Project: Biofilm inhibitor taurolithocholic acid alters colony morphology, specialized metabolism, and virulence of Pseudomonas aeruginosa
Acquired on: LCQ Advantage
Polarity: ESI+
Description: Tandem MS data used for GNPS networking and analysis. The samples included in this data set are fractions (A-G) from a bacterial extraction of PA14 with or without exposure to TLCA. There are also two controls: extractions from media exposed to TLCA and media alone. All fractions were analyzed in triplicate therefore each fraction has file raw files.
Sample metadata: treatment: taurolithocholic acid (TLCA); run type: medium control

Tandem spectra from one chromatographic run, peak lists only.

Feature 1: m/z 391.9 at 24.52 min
abundant, over 40%: 278.7 / 148.9 / 166.7
less abundant, 10 to 40%: 260.4
low abundance, up to 10%: 259.6 / 180.5 / 261.5 / 162.9 / 112.5 / 279.6 / 278.0 / 258.8 / 167.8 / 149.6

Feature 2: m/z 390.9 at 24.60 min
abundant, over 40%: 148.9 / 278.6 / 166.7
less abundant, 10 to 40%: 260.2
low abundance, up to 10%: 112.5 / 180.7 / 277.7 / 259.2 / 258.3 / 162.9

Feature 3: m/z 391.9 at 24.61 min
abundant, over 40%: 148.9 / 278.6 / 166.7
less abundant, 10 to 40%: 260.5
low abundance, up to 10%: 259.8 / 162.9 / 112.5 / 180.6 / 279.5 / 148.3 / 113.7 / 121.0 / 257.9 / 150.0

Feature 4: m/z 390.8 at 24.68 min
abundant, over 40%: 148.9 / 278.7 / 166.6
less abundant, 10 to 40%: 260.3
low abundance, up to 10%: 180.6 / 277.8 / 148.3 / 112.5 / 162.8 / 258.8 / 261.1 / 259.4 / 256.0

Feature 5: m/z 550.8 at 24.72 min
abundant, over 40%: 551.0 / 426.3
less abundant, 10 to 40%: 451.3 / 529.0 / 470.3 / 222.7 / 488.3 / 531.9 / 246.9 / 504.6 / 382.8 / 492.9 / 250.7 / 387.0

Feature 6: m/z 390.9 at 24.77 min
abundant, over 40%: 148.9 / 278.6 / 166.6
less abundant, 10 to 40%: 260.4
low abundance, up to 10%: 180.6 / 112.4 / 259.5 / 162.9 / 276.5 / 165.7 / 149.8 / 277.7

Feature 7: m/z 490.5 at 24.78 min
abundant, over 40%: 378.8 / 266.5
less abundant, 10 to 40%: 490.2 / 280.6 / 311.7 / 249.0 / 375.2 / 272.9 / 388.8 / 342.9 / 409.8 / 333.9
low abundance, up to 10%: 363.9 / 348.9

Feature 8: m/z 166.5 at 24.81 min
abundant, over 40%: 119.9 / 134.6 / 148.7 / 152.6
less abundant, 10 to 40%: 166.6 / 133.6 / 151.9 / 146.5
low abundance, up to 10%: 120.8 / 138.6 / 80.5 / 132.5

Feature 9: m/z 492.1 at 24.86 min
abundant, over 40%: 411.2 / 396.8 / 378.7 / 379.7 / 483.6
less abundant, 10 to 40%: 479.1 / 266.8 / 352.0 / 297.4 / 410.2 / 349.0 / 210.8 / 409.1 / 462.9

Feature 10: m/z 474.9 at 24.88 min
abundant, over 40%: 380.2 / 352.2 / 334.5 / 366.5 / 394.4
less abundant, 10 to 40%: 348.6 / 365.8 / 362.7 / 474.9 / 393.6
low abundance, up to 10%: 316.7 / 250.7 / 351.2 / 333.8

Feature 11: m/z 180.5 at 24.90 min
abundant, over 40%: 162.9
less abundant, 10 to 40%: 122.8 / 148.4 / 178.8 / 152.9 / 166.5 / 119.7 / 104.9 / 106.8 / 180.7
low abundance, up to 10%: 109.0 / 161.5

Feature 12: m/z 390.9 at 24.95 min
abundant, over 40%: 148.9 / 278.6 / 166.7
less abundant, 10 to 40%: 260.4
low abundance, up to 10%: 162.9 / 180.6 / 112.6 / 277.7 / 166.0 / 259.4

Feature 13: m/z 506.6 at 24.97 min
abundant, over 40%: 453.6 / 394.7 / 165.8 / 461.0 / 365.0 / 328.2
less abundant, 10 to 40%: 402.2 / 433.4 / 456.1 / 376.6 / 420.9 / 506.9 / 471.0 / 442.0

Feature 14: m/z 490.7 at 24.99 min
abundant, over 40%: 378.8 / 266.6
less abundant, 10 to 40%: 350.3 / 377.5 / 490.9 / 308.4 / 462.6 / 410.0 / 248.5 / 378.2 / 298.6 / 333.3 / 419.2 / 415.2

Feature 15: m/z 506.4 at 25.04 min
abundant, over 40%: 387.3 / 279.5 / 455.3 / 355.9 / 384.6 / 470.3 / 289.6
less abundant, 10 to 40%: 506.1 / 434.0 / 414.3 / 394.3 / 460.9 / 166.0 / 218.6

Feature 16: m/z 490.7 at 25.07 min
abundant, over 40%: 378.7 / 266.7 / 453.2
less abundant, 10 to 40%: 426.1 / 363.0 / 433.5 / 410.5 / 364.7 / 188.5 / 409.8 / 284.2 / 458.2 / 353.1 / 486.3

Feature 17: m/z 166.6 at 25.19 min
abundant, over 40%: 119.9 / 152.5 / 166.7 / 151.0
less abundant, 10 to 40%: 134.6 / 148.7 / 133.8 / 120.9 / 138.7 / 162.8
low abundance, up to 10%: 122.8 / 121.8 / 154.4 / 69.7

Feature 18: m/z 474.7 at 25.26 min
abundant, over 40%: 380.3 / 366.3 / 352.4 / 394.4 / 334.6
less abundant, 10 to 40%: 351.7 / 362.7 / 350.9 / 475.0 / 348.7 / 364.7 / 379.5 / 378.7
low abundance, up to 10%: 316.9

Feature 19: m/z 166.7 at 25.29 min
abundant, over 40%: 148.8 / 134.6 / 119.8 / 152.6
less abundant, 10 to 40%: 151.7 / 166.8 / 74.6
low abundance, up to 10%: 94.1 / 120.8 / 136.7 / 106.8 / 80.5 / 132.6

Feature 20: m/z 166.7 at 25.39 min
abundant, over 40%: 134.5 / 166.6 / 119.8 / 152.5 / 148.7
less abundant, 10 to 40%: 138.6 / 149.7 / 162.5 / 147.6
low abundance, up to 10%: 121.8 / 92.5 / 88.7 / 91.8 / 133.3

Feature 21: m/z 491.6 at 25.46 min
abundant, over 40%: 378.7 / 266.4
less abundant, 10 to 40%: 410.0 / 351.8 / 397.3 / 379.7 / 396.4 / 395.0 / 353.6 / 380.6 / 446.5 / 365.8 / 407.4 / 410.6

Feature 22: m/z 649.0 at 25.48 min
abundant, over 40%: 588.8 / 475.1 / 631.7
less abundant, 10 to 40%: 569.8 / 500.9 / 593.4 / 551.7 / 491.0 / 620.4
low abundance, up to 10%: 535.2 / 294.9 / 413.3 / 480.3 / 649.2

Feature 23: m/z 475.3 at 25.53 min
abundant, over 40%: 352.4 / 366.2 / 334.4 / 362.8 / 380.4 / 394.5 / 379.8 / 393.5
less abundant, 10 to 40%: 348.7 / 378.9 / 351.5 / 316.9 / 425.9
low abundance, up to 10%: 381.6

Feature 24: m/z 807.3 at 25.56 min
abundant, over 40%: 414.9 / 650.6 / 790.7 / 778.4 / 784.0
less abundant, 10 to 40%: 446.2 / 760.8 / 693.2 / 413.9 / 612.3 / 367.8 / 635.4 / 658.8 / 770.6

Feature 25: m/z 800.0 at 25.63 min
abundant, over 40%: 800.2
less abundant, 10 to 40%: 759.1 / 427.4 / 687.7 / 501.8 / 642.6
low abundance, up to 10%: 731.4 / 502.8 / 753.6

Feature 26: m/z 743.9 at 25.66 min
abundant, over 40%: 536.4 / 743.8 / 535.5 / 670.3 / 724.8
less abundant, 10 to 40%: 727.1 / 558.3 / 382.8 / 703.4 / 729.5 / 352.7 / 355.3 / 632.1 / 741.3

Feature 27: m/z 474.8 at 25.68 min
abundant, over 40%: 352.3 / 366.2 / 380.4 / 334.6 / 394.5
less abundant, 10 to 40%: 348.6 / 393.9 / 362.8 / 379.6 / 475.0 / 351.2 / 316.8 / 365.1 / 349.5

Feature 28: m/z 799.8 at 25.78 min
abundant, over 40%: 603.5 / 679.5 / 789.3 / 728.3 / 800.0 / 736.6
less abundant, 10 to 40%: 689.7 / 543.6 / 622.9 / 586.5 / 766.7 / 362.1 / 768.1 / 790.0

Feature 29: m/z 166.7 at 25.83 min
abundant, over 40%: 119.8 / 134.6 / 148.8
less abundant, 10 to 40%: 152.4 / 166.7 / 108.9
low abundance, up to 10%: 132.9 / 162.9 / 139.7 / 147.9

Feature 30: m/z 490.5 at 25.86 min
abundant, over 40%: 266.6 / 378.6 / 410.2
less abundant, 10 to 40%: 350.4 / 433.8 / 352.9 / 280.6 / 396.1 / 382.2 / 395.4 / 265.9 / 333.2 / 247.8 / 284.3

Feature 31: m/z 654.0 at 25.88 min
abundant, over 40%: 638.6 / 608.7 / 606.9 / 622.0
less abundant, 10 to 40%: 654.2 / 572.5 / 540.8 / 615.6 / 636.2

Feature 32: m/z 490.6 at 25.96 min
abundant, over 40%: 378.7 / 266.7
less abundant, 10 to 40%: 363.7 / 469.5 / 475.9 / 364.4 / 409.9 / 350.7 / 377.7 / 353.3 / 265.9 / 244.1 / 337.2 / 390.6

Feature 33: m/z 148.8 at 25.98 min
abundant, over 40%: 116.5
less abundant, 10 to 40%: 148.7 / 134.5 / 129.7 / 115.6
low abundance, up to 10%: 101.7 / 117.2 / 140.5 / 130.7 / 120.4

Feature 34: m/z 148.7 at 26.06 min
abundant, over 40%: 116.6
less abundant, 10 to 40%: 134.4 / 148.7
low abundance, up to 10%: 129.7 / 130.7 / 133.2 / 92.9 / 84.2 / 101.6 / 132.3

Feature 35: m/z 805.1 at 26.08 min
abundant, over 40%: 414.0 / 413.1
less abundant, 10 to 40%: 805.1
low abundance, up to 10%: 773.3 / 685.0 / 715.8 / 414.8 / 300.5 / 506.2 / 400.2 / 787.8 / 766.1 / 781.3 / 521.0

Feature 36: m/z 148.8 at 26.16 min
abundant, over 40%: 116.6
less abundant, 10 to 40%: 134.4 / 148.6 / 115.9
low abundance, up to 10%: 141.1 / 101.6 / 129.6 / 106.5 / 43.2 / 84.7 / 130.7

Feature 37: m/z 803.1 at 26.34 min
abundant, over 40%: 757.9 / 660.0 / 720.5 / 760.6 / 783.9 / 521.4 / 527.0 / 523.3 / 796.4 / 775.4 / 792.8 / 771.4
less abundant, 10 to 40%: 529.2 / 412.7

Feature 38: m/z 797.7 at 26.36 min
abundant, over 40%: 766.9 / 774.7 / 788.8 / 580.8 / 779.9
less abundant, 10 to 40%: 784.1 / 775.4 / 707.3 / 778.8 / 582.6 / 681.1 / 728.7 / 764.2 / 660.3

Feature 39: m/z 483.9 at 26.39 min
abundant, over 40%: 466.1 / 484.3
less abundant, 10 to 40%: 391.9 / 432.9 / 443.0 / 470.0 / 258.5 / 420.6 / 370.0 / 374.5
low abundance, up to 10%: 218.4 / 416.7 / 402.4 / 405.7

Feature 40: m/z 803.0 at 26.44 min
abundant, over 40%: 784.8
less abundant, 10 to 40%: 782.9 / 775.0 / 519.6 / 388.0 / 577.8 / 365.3 / 596.8 / 767.1
low abundance, up to 10%: 522.2 / 770.1 / 255.1 / 793.3 / 756.0

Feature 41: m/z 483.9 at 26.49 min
abundant, over 40%: 465.9 / 473.8
less abundant, 10 to 40%: 321.7 / 324.0 / 212.8 / 475.0 / 402.3 / 467.0 / 336.8 / 482.0 / 289.3 / 327.0 / 447.4
low abundance, up to 10%: 456.7

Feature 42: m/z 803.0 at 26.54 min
abundant, over 40%: 778.7 / 784.2 / 775.0 / 788.8 / 710.3 / 617.0 / 753.0 / 793.2 / 514.1 / 785.1 / 607.2 / 776.3 / 631.3 / 524.9

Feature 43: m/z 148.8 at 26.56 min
abundant, over 40%: 116.5
less abundant, 10 to 40%: 134.4 / 148.9
low abundance, up to 10%: 115.9 / 129.9 / 106.3 / 101.6 / 131.9 / 104.8 / 120.4 / 130.8

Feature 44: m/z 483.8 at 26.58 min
abundant, over 40%: 465.6 / 468.1 / 426.1 / 450.8
less abundant, 10 to 40%: 386.0 / 428.7 / 466.3 / 283.3 / 371.6 / 402.5

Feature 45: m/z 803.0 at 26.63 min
abundant, over 40%: 803.2 / 792.9 / 613.0
less abundant, 10 to 40%: 721.3 / 766.7 / 557.0 / 522.8 / 380.9 / 794.9 / 526.3 / 779.4 / 652.8 / 783.3 / 583.2

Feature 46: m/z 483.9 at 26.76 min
abundant, over 40%: 465.9 / 484.1
less abundant, 10 to 40%: 276.3 / 467.0 / 465.1 / 282.6 / 437.6
low abundance, up to 10%: 448.0 / 370.4 / 403.2

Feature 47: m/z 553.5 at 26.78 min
abundant, over 40%: 553.4 / 342.8 / 309.8
less abundant, 10 to 40%: 387.1 / 370.6 / 538.0 / 447.1 / 422.8 / 213.4 / 382.7 / 189.7
low abundance, up to 10%: 522.8

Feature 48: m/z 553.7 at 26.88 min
abundant, over 40%: 537.6 / 422.1 / 508.2 / 314.2 / 456.9 / 540.0 / 469.7 / 526.6 / 390.8 / 309.8
less abundant, 10 to 40%: 371.8 / 400.2 / 336.8 / 543.6

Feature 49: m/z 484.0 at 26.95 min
abundant, over 40%: 466.0
less abundant, 10 to 40%: 420.1 / 361.9 / 469.6 / 474.1 / 484.0
low abundance, up to 10%: 421.8 / 284.1 / 177.7 / 403.3 / 438.9 / 389.5 / 388.4

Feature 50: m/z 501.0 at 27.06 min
abundant, over 40%: 484.0 / 501.0
less abundant, 10 to 40%: 390.0 / 426.6 / 388.7 / 466.1 / 240.6 / 352.2 / 365.1 / 485.7 / 308.3 / 419.2
low abundance, up to 10%: 297.8 / 348.1

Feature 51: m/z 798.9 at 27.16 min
abundant, over 40%: 775.7 / 776.4 / 798.7
less abundant, 10 to 40%: 784.2 / 543.2 / 699.4 / 780.0 / 767.4 / 774.8 / 520.6 / 753.6
low abundance, up to 10%: 589.0 / 538.2 / 687.1

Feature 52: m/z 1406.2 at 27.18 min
abundant, over 40%: 1164.9 / 1026.5 / 871.8 / 1188.0 / 1058.3 / 1348.7 / 1367.3 / 1374.3
less abundant, 10 to 40%: 1285.4 / 1157.4 / 1375.3 / 1308.6 / 501.6 / 1077.2

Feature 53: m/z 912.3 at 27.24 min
abundant, over 40%: 912.3 / 800.1
less abundant, 10 to 40%: 522.1 / 553.5 / 539.2
low abundance, up to 10%: 782.2 / 717.2 / 504.3 / 539.8 / 535.8 / 552.6 / 801.1 / 520.8 / 534.8

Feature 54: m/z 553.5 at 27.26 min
abundant, over 40%: 553.1 / 536.9
less abundant, 10 to 40%: 408.0 / 182.8 / 340.7 / 547.3
low abundance, up to 10%: 371.6 / 416.8 / 367.0 / 535.9 / 402.7 / 534.7

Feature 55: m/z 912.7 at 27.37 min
abundant, over 40%: 522.2 / 800.1 / 553.6 / 801.1
less abundant, 10 to 40%: 523.2 / 539.4 / 783.2 / 717.1 / 504.2
low abundance, up to 10%: 782.1 / 521.4 / 554.7 / 535.7 / 536.6

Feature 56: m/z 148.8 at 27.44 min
abundant, over 40%: 116.6 / 134.4
less abundant, 10 to 40%: 148.8 / 115.6 / 84.9
low abundance, up to 10%: 129.9 / 75.8 / 101.4 / 121.2

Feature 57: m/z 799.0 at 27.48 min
abundant, over 40%: 799.3 / 775.5 / 776.3
less abundant, 10 to 40%: 520.0 / 784.3 / 471.3 / 685.0 / 762.9 / 715.6 / 678.3 / 603.4 / 781.3 / 683.9 / 588.6

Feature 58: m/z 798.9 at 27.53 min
abundant, over 40%: 776.0 / 799.1
less abundant, 10 to 40%: 780.8 / 787.3 / 752.8 / 538.3 / 682.7 / 790.2 / 516.9 / 578.7 / 708.7 / 756.4 / 774.1 / 753.8

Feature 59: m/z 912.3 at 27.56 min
abundant, over 40%: 912.3 / 800.1 / 522.1
less abundant, 10 to 40%: 553.5 / 539.4
low abundance, up to 10%: 538.7 / 782.1 / 717.2 / 504.2 / 521.4 / 535.6 / 551.9 / 536.9 / 534.6

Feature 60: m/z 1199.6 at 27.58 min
abundant, over 40%: 1199.5
less abundant, 10 to 40%: 1050.4 / 833.9 / 1170.2 / 1005.2 / 729.8 / 1182.5

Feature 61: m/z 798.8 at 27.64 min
abundant, over 40%: 775.6 / 799.1 / 722.0
less abundant, 10 to 40%: 751.5 / 685.2 / 655.5 / 578.9 / 726.1 / 776.4 / 600.8 / 786.2 / 539.8 / 567.6 / 767.2

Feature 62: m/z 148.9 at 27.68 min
abundant, over 40%: 116.6 / 148.9
less abundant, 10 to 40%: 115.9 / 134.3 / 104.9
low abundance, up to 10%: 84.9 / 106.9 / 102.6 / 129.5

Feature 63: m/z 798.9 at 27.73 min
abundant, over 40%: 784.5 / 725.2 / 799.2
less abundant, 10 to 40%: 677.1 / 737.7 / 565.7 / 686.1 / 767.2 / 707.8 / 617.9 / 786.0 / 775.4 / 521.9 / 520.3

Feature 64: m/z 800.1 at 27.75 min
abundant, over 40%: 800.1
less abundant, 10 to 40%: 653.0 / 768.7 / 782.2 / 522.1 / 536.3 / 770.4 / 694.1 / 669.8 / 753.9 / 583.2 / 607.5 / 596.7 / 756.9

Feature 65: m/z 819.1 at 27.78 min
abundant, over 40%: 801.2 / 819.3 / 770.4 / 790.9 / 623.4 / 586.3
less abundant, 10 to 40%: 553.5 / 789.6 / 787.3 / 636.4 / 705.6 / 724.9 / 762.9 / 800.3

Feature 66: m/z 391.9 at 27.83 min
abundant, over 40%: 148.9 / 278.7 / 166.7
less abundant, 10 to 40%: 260.4
low abundance, up to 10%: 278.1 / 149.7 / 162.9 / 180.6 / 112.6 / 259.1 / 279.7 / 167.6

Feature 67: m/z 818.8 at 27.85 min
abundant, over 40%: 816.6 / 622.7 / 521.8 / 810.8
less abundant, 10 to 40%: 756.9 / 615.8 / 651.4 / 300.3 / 789.7 / 544.0 / 490.8 / 506.5 / 599.1 / 536.0

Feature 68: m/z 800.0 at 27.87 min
abundant, over 40%: 800.2
less abundant, 10 to 40%: 521.9 / 699.1 / 553.8 / 781.9 / 489.3 / 513.9 / 560.8 / 523.3 / 776.7
low abundance, up to 10%: 741.2 / 780.9 / 537.3 / 585.2

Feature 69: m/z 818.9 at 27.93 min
abundant, over 40%: 818.8 / 803.8 / 632.3
less abundant, 10 to 40%: 755.1 / 696.5 / 801.2 / 545.5 / 749.9 / 771.9 / 626.8 / 659.8 / 726.2 / 386.3 / 804.7

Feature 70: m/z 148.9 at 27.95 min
abundant, over 40%: 116.6 / 134.3
less abundant, 10 to 40%: 148.8
low abundance, up to 10%: 129.8 / 113.4 / 42.9 / 104.7 / 115.9

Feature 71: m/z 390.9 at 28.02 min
abundant, over 40%: 148.9 / 278.7 / 166.7
less abundant, 10 to 40%: 260.5
low abundance, up to 10%: 259.8 / 180.6 / 278.0 / 112.6 / 162.9

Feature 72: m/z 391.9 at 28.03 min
abundant, over 40%: 148.9 / 278.6 / 166.7
less abundant, 10 to 40%: 260.4
low abundance, up to 10%: 112.6 / 180.7 / 259.8 / 279.7 / 150.0 / 259.0 / 257.8 / 162.9 / 110.6 / 111.9

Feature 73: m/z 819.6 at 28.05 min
abundant, over 40%: 503.2 / 801.4 / 562.4 / 701.8 / 554.9 / 704.9 / 638.5 / 537.3
less abundant, 10 to 40%: 336.2 / 480.7 / 668.2 / 790.4 / 527.5 / 334.7

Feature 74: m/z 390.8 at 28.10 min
abundant, over 40%: 148.9 / 278.6 / 166.7
less abundant, 10 to 40%: 260.4
low abundance, up to 10%: 162.9 / 180.7 / 259.3 / 166.0 / 112.6 / 383.0 / 120.8

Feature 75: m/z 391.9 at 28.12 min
abundant, over 40%: 148.9 / 278.7 / 166.6
less abundant, 10 to 40%: 260.3
low abundance, up to 10%: 112.6 / 277.9 / 162.8 / 166.0 / 180.8 / 259.0 / 150.0 / 167.7 / 110.9 / 120.9

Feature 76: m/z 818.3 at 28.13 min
abundant, over 40%: 818.2 / 537.8 / 704.7 / 732.9
less abundant, 10 to 40%: 579.5 / 707.3 / 684.8 / 632.8 / 799.2 / 385.0 / 451.6 / 554.3
low abundance, up to 10%: 561.1 / 490.4

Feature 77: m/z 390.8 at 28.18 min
abundant, over 40%: 148.9 / 278.7 / 166.6
less abundant, 10 to 40%: 260.4
low abundance, up to 10%: 162.9 / 180.4 / 259.3 / 277.6 / 112.4 / 111.2 / 120.8

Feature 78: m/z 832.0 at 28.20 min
abundant, over 40%: 354.7 / 298.4
less abundant, 10 to 40%: 284.5 / 358.5 / 386.3 / 428.7 / 268.8 / 312.5 / 502.6 / 266.7 / 280.8
low abundance, up to 10%: 414.9 / 282.9 / 294.7

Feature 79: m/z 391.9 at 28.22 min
abundant, over 40%: 148.9 / 278.7 / 166.7
less abundant, 10 to 40%: 260.4
low abundance, up to 10%: 277.8 / 259.6 / 162.9 / 180.6 / 112.4 / 149.9 / 148.2 / 258.7

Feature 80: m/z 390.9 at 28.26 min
abundant, over 40%: 148.9 / 278.6 / 166.6
less abundant, 10 to 40%: 260.4
low abundance, up to 10%: 112.6 / 277.9 / 180.6 / 258.9 / 162.8 / 165.7 / 259.6

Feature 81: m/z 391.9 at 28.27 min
abundant, over 40%: 148.9 / 278.6 / 166.6
less abundant, 10 to 40%: 260.3
low abundance, up to 10%: 149.9 / 279.7 / 277.7 / 259.2 / 112.6 / 111.4 / 180.9 / 258.0 / 162.9 / 167.7

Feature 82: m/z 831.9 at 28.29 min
abundant, over 40%: 354.7 / 298.4
less abundant, 10 to 40%: 284.6 / 358.4 / 268.7 / 502.7 / 428.8 / 266.8
low abundance, up to 10%: 280.9 / 414.8 / 282.6 / 386.4 / 372.4 / 248.8

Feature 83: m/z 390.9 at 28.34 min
abundant, over 40%: 148.9 / 278.6 / 166.7
less abundant, 10 to 40%: 260.3
low abundance, up to 10%: 112.6 / 165.9 / 277.7 / 120.4 / 162.8

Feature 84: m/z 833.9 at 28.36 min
abundant, over 40%: 354.8 / 355.7
less abundant, 10 to 40%: 298.5 / 503.7 / 284.4 / 428.6 / 356.7 / 502.7 / 266.9
low abundance, up to 10%: 299.6 / 429.7 / 268.7 / 280.9 / 359.5

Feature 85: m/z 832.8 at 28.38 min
abundant, over 40%: 354.7
less abundant, 10 to 40%: 298.4 / 502.8 / 284.6 / 428.7 / 280.9 / 355.7 / 358.4
low abundance, up to 10%: 266.8 / 268.8 / 576.7 / 282.0 / 294.8 / 386.4

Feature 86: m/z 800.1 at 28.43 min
abundant, over 40%: 800.2 / 685.1 / 686.1
less abundant, 10 to 40%: 640.9 / 718.3 / 683.2 / 423.4 / 754.5 / 603.9 / 785.2 / 780.8 / 521.3 / 509.6
low abundance, up to 10%: 645.7

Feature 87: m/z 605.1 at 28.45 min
abundant, over 40%: 594.9 / 549.1 / 493.0
less abundant, 10 to 40%: 425.5 / 362.2 / 410.1 / 306.4 / 418.0
low abundance, up to 10%: 492.4 / 437.0 / 353.8 / 482.8 / 278.7 / 325.7

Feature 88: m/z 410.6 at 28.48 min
abundant, over 40%: 306.5 / 361.8 / 362.4 / 353.9 / 369.4 / 305.8 / 313.5 / 297.8
less abundant, 10 to 40%: 363.1 / 360.8 / 388.1 / 354.7 / 298.7 / 193.6

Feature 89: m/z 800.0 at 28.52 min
abundant, over 40%: 685.2 / 592.3 / 640.7 / 687.7 / 603.9 / 482.7 / 547.8 / 537.2
less abundant, 10 to 40%: 466.8 / 598.6 / 521.8 / 763.9 / 486.8 / 519.9

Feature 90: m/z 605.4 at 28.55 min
abundant, over 40%: 549.2 / 493.0 / 594.9
less abundant, 10 to 40%: 410.1 / 418.2
low abundance, up to 10%: 306.4 / 425.8 / 605.1 / 483.0 / 362.4 / 437.0 / 596.0 / 313.6 / 278.5

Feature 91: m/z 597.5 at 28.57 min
abundant, over 40%: 541.3 / 578.9 / 354.2 / 410.4
less abundant, 10 to 40%: 242.2 / 467.0 / 417.9 / 484.3 / 484.9 / 298.3 / 483.4 / 595.9 / 597.2 / 468.0
